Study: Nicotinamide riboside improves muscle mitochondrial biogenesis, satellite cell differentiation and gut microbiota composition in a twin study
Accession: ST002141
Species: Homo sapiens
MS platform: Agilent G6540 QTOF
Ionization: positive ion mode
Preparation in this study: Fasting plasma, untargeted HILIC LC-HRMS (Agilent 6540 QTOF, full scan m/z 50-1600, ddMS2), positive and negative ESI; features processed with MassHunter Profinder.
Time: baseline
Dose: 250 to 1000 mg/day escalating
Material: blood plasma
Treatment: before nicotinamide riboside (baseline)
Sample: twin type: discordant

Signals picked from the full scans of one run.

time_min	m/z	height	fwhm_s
5.84	160.180	4.9e2	10
5.84	325.200	4.5e2	10
5.84	311.056	4.1e2	13
5.85	64.016	1.8e3	30
5.85	138.059	1.4e3	4
5.85	86.060	1.2e3	2
5.85	382.380	1.1e3	12
5.85	516.390	1.0e3	7
5.85	662.503	1.0e3	4
5.85	161.092	9.2e2	2
5.85	210.162	8.5e2	6
5.85	794.649	6.1e2	6
5.85	322.285	5.8e2	7
5.85	174.123	5.5e2	4
5.85	142.097	5.2e2	7
5.85	755.615	4.6e2	4
5.85	548.496	4.6e2	7
5.85	750.563	4.3e2	13
5.86	276.196	7.4e2	27
5.86	150.112	6.1e2	13
5.86	428.338	5.9e2	7
5.86	172.956	5.7e2	5
5.86	538.539	4.9e2	28
5.87	468.389	1.4e3	31
5.87	139.123	1.0e3	15
5.87	272.232	4.6e2	9
5.87	146.060	4.1e2	4
5.88	311.314	7.4e2	9
5.88	628.504	4.1e2	11
5.89	198.088	1.2e3	2
5.89	333.300	4.9e2	17
5.90	162.113	9.1e2	24
5.90	229.197	4.8e2	10
5.90	176.103	4.8e2	6
5.90	409.371	4.2e2	8
5.91	308.294	9.3e2	23
5.91	377.325	6.5e2	15
5.91	679.512	4.2e2	20
5.92	125.107	1.6e3	50
5.92	193.143	1.3e3	15
5.92	209.137	6.0e2	6
5.93	148.096	8.7e2	4
5.93	212.144	7.5e2	11
5.93	309.229	5.7e2	5
5.94	261.144	7.8e2	2
5.94	333.120	5.8e2	7
5.94	223.153	5.7e2	17
5.94	179.125	5.4e2	5
5.94	601.472	4.8e2	9
5.95	394.352	2.0e3	105
5.95	557.446	4.2e2	19
5.96	392.288	1.0e3	10
5.96	239.149	7.3e2	33
5.96	469.392	5.6e2	7
5.97	394.164	6.8e2	12
5.97	146.080	5.6e2	6
5.97	165.111	4.5e2	7
5.97	149.022	4.1e2	9
5.97	381.338	4.1e2	11
5.98	157.170	1.5e3	21
5.98	56.049	1.4e3	3
5.98	256.262	6.5e2	6
5.98	147.076	6.4e2	4
5.98	139.048	5.7e2	6
5.98	171.147	5.0e2	10
5.98	517.393	4.8e2	7
5.98	195.185	4.1e2	9
5.99	171.077	1.0e3	13
5.99	556.443	8.7e2	21
5.99	504.269	5.8e2	5
5.99	284.330	5.4e2	5
5.99	136.060	4.5e2	10
5.99	158.965	4.0e2	10
6.00	372.186	9.7e2	24
6.00	377.329	5.1e2	9
6.00	181.133	4.0e2	12
6.01	189.123	7.0e2	2
6.01	203.112	6.5e2	7
6.02	316.321	7.4e2	4
6.02	226.159	6.4e2	36
6.02	782.640	4.9e2	13
6.03	513.418	5.0e2	15
6.04	664.458	7.5e2	14
6.04	285.297	5.9e2	16
6.05	328.159	7.0e2	6
6.05	413.266	5.4e2	17
6.05	243.287	4.9e2	12
6.06	244.191	1.1e3	12
6.06	262.129	6.0e2	4
6.06	178.121	4.6e2	14
6.08	125.986	1.0e3	9
6.08	283.176	4.9e2	11
6.09	382.378	1.1e3	25
6.09	212.144	6.8e2	37
6.09	176.103	5.1e2	4
6.09	409.371	5.1e2	7
6.09	391.340	4.9e2	14
6.09	786.606	4.7e2	5
6.10	198.160	8.4e2	23
6.10	111.055	4.5e2	9
